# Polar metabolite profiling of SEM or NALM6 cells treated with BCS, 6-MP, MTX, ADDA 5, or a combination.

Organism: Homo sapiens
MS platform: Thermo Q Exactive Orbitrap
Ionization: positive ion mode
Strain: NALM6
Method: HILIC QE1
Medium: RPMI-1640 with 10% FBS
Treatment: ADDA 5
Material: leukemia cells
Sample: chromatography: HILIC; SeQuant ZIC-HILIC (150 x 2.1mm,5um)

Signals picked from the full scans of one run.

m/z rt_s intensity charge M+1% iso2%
286.055 795 3.7e5 - - -
258.060 795 2.8e5 1 14 -
246.181 795 2.5e5 1 11 -
130.086 795 1.5e5 - - -
388.022 795 1.0e5 - - -
687.110 795 9.6e4 - - -
232.081 795 9.4e4 - - -
203.062 795 8.7e4 - - -
166.050 795 8.4e4 - - -
461.206 795 8.2e4 - - -
176.034 795 8.1e4 - - -
276.195 795 7.4e4 - - -
363.055 795 7.0e4 - - -
380.129 795 6.7e4 - - -
154.123 795 6.6e4 - - -
270.148 795 6.5e4 - - -
338.157 795 6.5e4 - - -
310.110 795 6.2e4 - - -
382.014 795 6.2e4 - - -
222.039 795 5.9e4 - - -
203.102 795 5.8e4 - - -
476.196 795 5.4e4 - - -
441.134 795 5.1e4 - - -
138.018 795 4.6e4 - - -
123.100 795 4.3e4 - - -
172.141 795 4.0e4 - - -
502.243 795 4.0e4 - - -
681.100 795 3.8e4 - - -
536.007 795 3.8e4 - - -
422.035 795 3.8e4 - - -
555.146 795 3.8e4 - - -
595.244 795 3.8e4 - - -
273.167 795 3.7e4 - - -
282.115 795 3.7e4 - - -
123.091 795 3.7e4 - - -
73.902 795 3.7e4 - - -
329.061 795 3.6e4 - - -
125.107 795 3.5e4 - - -
385.072 795 3.3e4 - - -
449.336 795 3.2e4 - - -
